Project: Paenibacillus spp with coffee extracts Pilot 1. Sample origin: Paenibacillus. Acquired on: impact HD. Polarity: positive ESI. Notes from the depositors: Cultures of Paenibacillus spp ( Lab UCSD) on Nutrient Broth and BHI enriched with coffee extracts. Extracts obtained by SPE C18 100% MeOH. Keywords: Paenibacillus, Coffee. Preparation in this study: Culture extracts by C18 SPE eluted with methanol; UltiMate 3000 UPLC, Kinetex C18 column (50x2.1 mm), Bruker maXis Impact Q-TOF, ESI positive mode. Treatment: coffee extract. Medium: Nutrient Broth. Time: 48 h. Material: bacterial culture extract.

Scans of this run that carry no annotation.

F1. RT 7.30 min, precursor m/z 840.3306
#mass,Int.
783.8716,100
840.3331,99
783.5371,80
838.3145,75
838.5644,65
784.2098,64
838.8132,61
764.5275,60
838.0629,52
764.1930,44
764.8637,42
801.7883,32
784.5448,31
782.8707,23
783.2001,21
765.1955,20
802.0388,20
802.2897,20
801.5387,18
827.5548,15
779.5391,15
827.3038,14
776.2698,13
784.8829,13
778.8719,12
776.7748,12
802.5390,11
776.5192,10

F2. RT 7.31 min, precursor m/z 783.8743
#mass,Int.
783.8737,100
764.5270,72
764.1913,69
764.8619,53
765.1954,24
765.5244,15
765.2611,7
765.7641,6
739.9963,4
765.8676,4
765.0127,3
766.0181,3
781.1846,3
782.1908,3
780.5273,3
739.4965,3
780.2087,3
739.7516,2
780.2688,2
740.2551,2
763.5086,2
780.0179,2
780.7679,2
781.7407,2
467.3057,2
779.8683,2
769.9250,2
525.3477,1

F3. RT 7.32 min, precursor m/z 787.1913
#mass,Int.
783.8739,100
764.5277,76
784.2089,67
764.1925,65
783.5388,62
764.8617,56
784.5427,38
765.1949,29
784.8776,13
765.5286,11
785.2154,5
783.2039,4
765.8641,3
763.8583,2

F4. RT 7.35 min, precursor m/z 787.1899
#mass,Int.
783.8739,100
783.5395,73
764.5278,73
784.2092,69
764.1922,60
764.8615,50
784.5426,35
765.1947,26
784.8766,15
765.5279,11
785.2110,6
783.2050,4
765.8625,3
765.2646,2
740.0005,2
785.5417,2

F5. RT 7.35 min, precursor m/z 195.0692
#mass,Int.
138.0421,100
110.0435,30
195.0679,22
123.0167,18
109.0117,5
98.0309,3
139.0459,3
83.0288,3
108.0278,3

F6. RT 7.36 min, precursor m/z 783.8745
#mass,Int.
783.8737,100
764.1919,71
764.5260,71
764.8608,46
765.1935,23
765.5252,16
765.2726,6
765.0104,5
765.7654,4
780.2720,4
739.7438,3
780.5205,3
739.9995,3
780.0263,2
765.8602,2
739.4933,2
766.0143,2
780.7604,2
740.5041,1

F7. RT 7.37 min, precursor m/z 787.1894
#mass,Int.
783.8746,100
784.2081,73
764.5266,73
783.5392,66
764.1917,60
764.8611,52
784.5428,40
765.1966,26
784.8773,16
765.5281,14
785.2152,5
783.2025,4
765.8666,4

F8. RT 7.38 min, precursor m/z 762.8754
#mass,Int.
745.1809,100
438.2864,90
409.2616,86
525.3457,71
759.1868,68
759.8558,67
467.3072,65
496.3269,65
389.2427,65
744.8414,64
525.8495,62
737.4980,60
438.7818,58
759.5185,58
380.2407,55
233.1580,52
583.3893,50
728.4954,50
409.7624,50
740.0024,50
117.0650,48
505.3334,45
739.7352,44

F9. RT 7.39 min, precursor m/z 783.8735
#mass,Int.
783.8745,100
764.5269,67
764.1934,56
764.8618,42
765.1946,19
765.5262,14
765.2631,6
765.0150,4
765.7626,4
780.5270,3
780.2717,3
739.7449,2
766.0085,2
739.9955,2
765.8622,2
780.0270,2
740.2478,2
780.2111,2
763.5189,2
780.7745,2
781.5241,2
467.3005,1

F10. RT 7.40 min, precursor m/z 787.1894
#mass,Int.
783.8749,100
784.2098,76
783.5386,70
764.5279,63
764.1932,54
764.8619,42
784.5458,36
765.1970,24
784.8783,18
765.5278,11
783.2042,5
785.2122,5
765.8632,4
785.5481,2

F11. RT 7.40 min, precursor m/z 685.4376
#mass,Int.
685.4375,100
519.2589,2
228.9672,1
214.9491,1
254.9678,1
683.6243,1
682.4797,1
683.4361,1
240.9545,1
186.9735,1
90.9464,1
646.9982,1
683.3861,1

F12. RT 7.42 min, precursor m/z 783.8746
#mass,Int.
783.8742,100
764.5272,65
764.1936,53
764.8622,39
765.1949,21
765.5251,14
765.2684,6
780.2764,5
765.7629,4
780.5289,4
765.0162,3
766.0211,3
765.8633,3
739.7473,2
739.4999,2
780.0278,2
739.9998,2
467.3038,2
781.7398,1
781.5303,1
780.2173,1
763.8511,1

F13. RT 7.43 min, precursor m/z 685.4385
#mass,Int.
685.4372,100
519.2571,2
172.9576,1
214.9514,1
186.9774,1
184.8697,1
175.0130,1
104.9665,1
254.9702,1
176.0475,1
80.9168,1
226.9332,1
520.2595,1

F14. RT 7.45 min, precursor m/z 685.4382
#mass,Int.
685.4376,100
519.2614,2
520.2660,1
214.9534,1
240.9524,1
172.9594,1
228.9682,1
184.8709,1
104.9658,1
682.4930,1
186.9774,1
176.9911,1
266.8784,1
313.1973,1

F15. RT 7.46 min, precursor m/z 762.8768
#mass,Int.
743.5026,100
496.3273,89
700.4756,82
389.2414,77
759.8591,77
438.2803,77
759.5182,75
743.7453,74
737.5002,73
759.1912,73
447.2891,68
117.0642,67
467.3046,67
175.1113,64
505.3308,63
496.8256,60
685.4347,60
157.0987,60
186.1050,57
438.7866,53
743.2538,53
380.2406,51
525.8504,50
744.8361,50
583.3943,49
739.9946,49
728.9893,49
525.3491,48

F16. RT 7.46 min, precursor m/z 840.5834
#mass,Int.
783.8751,100
840.5823,92
783.5394,80
784.2073,56
764.1935,49
838.3140,46
764.5303,46
838.5598,44
838.8137,37
764.8619,36
784.5412,34
801.7936,26
802.0389,25
783.2007,21
838.0649,20
839.0675,18
782.8629,17
784.8718,15
802.2946,14
827.3110,14
801.5385,13
765.2018,11
779.5260,9
802.5408,9
827.8079,9
827.5621,8
827.0626,8
837.5693,7

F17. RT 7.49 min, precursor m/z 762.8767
#mass,Int.
554.3703,100
743.0016,83
447.2932,83
438.2825,76
743.4974,74
759.5151,73
389.2436,68
496.3305,66
175.1118,65
467.2989,65
728.7455,60
554.8726,58
525.3467,57
760.1875,52
409.2610,52
728.4918,50
117.0646,49
759.1887,45
409.7635,45
743.7489,45
583.4000,44
563.3781,44
740.2469,43
743.2539,42
331.1963,41
729.4913,40

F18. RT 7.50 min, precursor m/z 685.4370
#mass,Int.
685.4360,100
520.2604,1
683.4322,1
519.2542,1
254.9690,1
104.9656,1
682.4699,1
175.0136,1
184.8699,1
214.9525,1
186.9771,1
156.9652,1
172.9559,1

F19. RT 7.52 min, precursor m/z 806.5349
#mass,Int.
783.8743,100
783.5394,99
784.2068,74
803.2196,56
764.5254,43
803.5573,42
802.8849,36
764.1910,33
784.5450,31
764.8595,27
803.8901,22
782.8634,18
783.2023,17
784.8754,15
790.7810,13
765.1924,12
765.5156,11
791.0301,10
765.2655,10
791.2840,9
790.5358,8
765.7674,7
802.5515,7
804.2246,7
765.0084,7
785.2083,7
791.5347,6
802.7909,4

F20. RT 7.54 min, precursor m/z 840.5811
#mass,Int.
783.8735,100
783.5377,70
784.2084,69
840.5832,63
784.5433,36
838.3127,35
838.5643,35
838.8124,27
764.5259,25
764.1910,24
801.7913,20
838.0606,20
764.8604,20
784.8762,15
783.2031,15
782.8708,13
802.0387,11
827.5522,11
765.1913,10
802.2845,10
801.5393,9
839.0608,8
827.3077,7
817.5601,7
827.8073,7
837.5713,6
791.0335,6
828.0585,6

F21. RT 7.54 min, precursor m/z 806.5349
#mass,Int.
783.8726,100
783.5386,83
784.2075,64
803.2214,62
802.8851,43
803.5564,40
784.5421,37
764.5253,27
764.1904,26
764.8600,22
803.8877,21
783.1979,16
782.8643,15
790.7764,13
765.5214,12
784.8761,12
765.2617,11
765.1954,11
804.2247,11
791.0330,9
790.5393,9
802.5471,7
765.0198,7
765.7639,7
791.5356,6
802.7847,5
791.2824,5
804.5494,5

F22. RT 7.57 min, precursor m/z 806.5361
#mass,Int.
783.8732,100
783.5385,81
784.2083,68
803.2200,56
803.5562,49
802.8848,43
784.5429,30
764.5255,29
764.1931,24
764.8610,21
803.8887,20
784.8769,18
783.2006,17
782.8644,14
765.5184,13
790.7812,12
804.2237,11
790.5330,11
765.1988,9
765.2635,9
791.0312,9
802.5474,6
791.2778,6
785.2117,5
791.5337,5
765.7726,4
804.5592,4
803.0303,4

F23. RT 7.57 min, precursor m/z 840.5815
#mass,Int.
783.8747,100
783.5385,79
784.2070,74
840.5795,71
838.3095,36
784.5422,34
838.5638,32
764.1921,25
764.5213,24
838.8140,24
838.0591,23
764.8616,20
783.1975,19
802.0399,16
782.8716,15
801.7858,15
839.0593,14
801.5400,13
784.8756,13
827.3068,13
765.1884,11
827.5573,11
802.2913,10
817.8870,9
828.0599,9
765.5222,7
798.2098,7
817.5543,6

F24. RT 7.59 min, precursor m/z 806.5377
#mass,Int.
783.8732,100
783.5386,84
803.2213,76
784.2083,68
803.5555,50
802.8854,49
784.5427,31
764.5253,27
803.8876,25
764.1927,20
783.2015,19
784.8760,17
764.8611,15
782.8642,14
804.2206,10
790.7824,10
765.5183,10
765.2638,10
791.0314,9
802.5497,8
790.5310,7
765.1929,6
785.2114,6
791.2821,6
791.5332,6
765.7646,6
804.5571,4
765.0099,4

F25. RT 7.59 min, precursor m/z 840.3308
#mass,Int.
783.8729,100
783.5389,72
784.2076,61
840.3323,60
838.5599,30
784.5436,30
838.3109,28
764.5255,22
764.1942,19
838.0612,18
764.8614,16
783.1962,15
838.8146,14
801.7903,14
784.8741,13
827.3045,11
802.2886,10
782.8708,9
801.5399,8
765.1993,8
802.0428,7
827.8122,7
827.5566,7
827.0570,6
790.7844,6
785.2172,6
817.9042,6
791.0355,6

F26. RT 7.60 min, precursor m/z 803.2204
#mass,Int.
783.8732,100
783.5394,81
803.2208,66
784.2064,59
784.5397,25
801.5374,22
783.2003,19
782.8704,11
784.8735,11
799.5534,10
790.7778,9
765.2621,8
764.5212,7
765.5131,7
764.1891,7
764.8639,6
791.0374,6
790.5365,6
765.7657,4
779.5310,4
791.2780,4
754.2572,4
766.0139,3
765.0103,3
785.2183,3
800.5237,3
779.2015,3
801.3249,3

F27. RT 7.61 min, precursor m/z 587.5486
#mass,Int.
587.5485,100
519.2590,11
520.2604,4
104.9641,2
176.0423,1
186.9779,1
254.9717,1
585.5366,1
184.8667,1
284.7962,1
172.9580,1
158.9438,1
228.9716,1

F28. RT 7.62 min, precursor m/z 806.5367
#mass,Int.
783.8756,100
783.5396,96
803.2222,71
784.2088,64
803.5553,58
802.8870,49
784.5425,31
803.8898,30
783.2030,18
764.5261,18
764.1943,17
784.8771,15
764.8590,12
782.8691,11
765.5161,11
804.2225,11
790.7817,9
791.0350,9
765.2585,7
791.2805,7
785.2107,6
765.1934,6
790.5315,6
791.5336,5
802.5489,5
804.5604,5
802.7903,5
765.0096,4

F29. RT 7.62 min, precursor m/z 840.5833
#mass,Int.
783.8740,100
784.2088,89
783.5397,78
840.5829,72
784.5414,35
838.3130,29
838.5620,25
838.8159,24
764.5263,23
764.1920,21
838.0599,18
784.8759,16
801.7885,12
764.8618,12
839.0638,11
782.8691,11
801.5378,11
802.0399,10
827.5536,7
783.1987,7
827.8084,7
802.2862,7
817.5642,7
785.2159,6
827.0529,5
825.5707,5
822.5743,5
817.8999,5

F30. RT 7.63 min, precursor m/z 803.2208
#mass,Int.
783.8739,100
783.5397,89
803.2203,72
784.2082,56
784.5441,27
801.5361,22
782.8696,15
783.2039,13
784.8802,12
790.7816,8
799.5454,7
765.5153,7
764.1964,6
765.2661,6
764.5272,5
764.8585,5
791.0360,5
766.0149,4
765.0089,4
790.5303,4
791.2806,3
799.2112,3
791.5289,3
765.1908,3
765.7642,3
799.8840,3
785.2145,3
754.5135,3
